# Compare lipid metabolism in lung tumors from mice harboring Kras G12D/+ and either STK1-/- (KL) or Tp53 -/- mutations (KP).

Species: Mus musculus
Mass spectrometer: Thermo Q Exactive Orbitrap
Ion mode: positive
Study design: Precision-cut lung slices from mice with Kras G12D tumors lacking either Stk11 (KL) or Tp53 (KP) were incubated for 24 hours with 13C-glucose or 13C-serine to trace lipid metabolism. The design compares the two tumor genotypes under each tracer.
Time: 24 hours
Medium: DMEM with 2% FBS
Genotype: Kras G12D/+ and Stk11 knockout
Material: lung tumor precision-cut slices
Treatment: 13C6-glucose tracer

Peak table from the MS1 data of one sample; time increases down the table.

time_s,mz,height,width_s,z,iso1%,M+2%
719,1548.098,5.6e6,6,1,107,-
719,730.573,3.5e6,7,-,-,-
719,1556.151,2.4e6,5,-,-,-
719,1432.037,2.0e6,5,1,89,-
719,882.601,1.8e6,5,-,-,-
719,576.507,1.8e6,5,-,-,-
719,817.614,1.6e6,5,-,-,-
719,1399.094,1.4e6,3,-,-,-
719,1531.056,1.3e6,4,-,-,-
719,725.553,1.2e6,4,-,-,-
719,1465.045,1.1e6,6,-,-,-
719,723.596,1.0e6,4,-,-,-
719,1599.118,9.5e5,3,-,-,-
719,750.582,8.0e6,5,1,17,-
719,1616.160,5.9e6,5,1,98,73
719,793.591,4.1e6,6,-,-,-
719,1438.122,3.3e6,4,1,95,53
719,1507.137,3.1e6,7,-,-,-
719,1473.070,2.3e6,7,-,-,-
719,821.629,2.2e6,5,-,-,-
719,1434.083,1.5e6,6,-,-,-
719,841.578,1.4e6,7,-,-,-
719,763.626,1.3e6,5,-,-,-
719,781.621,1.2e6,8,-,-,-
720,1476.134,9.9e6,9,-,-,-
720,718.564,9.3e6,2,-,-,-
720,742.574,7.6e6,4,1,46,-
720,1504.132,7.2e6,5,-,-,-
720,1528.129,6.1e6,4,1,77,89
720,1498.125,4.7e6,6,1,116,-
720,698.512,4.3e6,7,1,49,-
720,1533.157,3.7e6,5,-,-,-
720,1572.171,3.4e6,6,1,76,-
720,830.568,2.8e6,6,1,53,-
720,812.544,2.0e6,9,-,-,-
720,822.632,2.0e6,4,-,-,-
720,727.538,1.8e6,5,1,40,-
720,738.505,1.8e6,7,-,-,-
720,1486.084,1.4e6,6,-,-,-
720,820.625,1.2e6,4,-,-,-
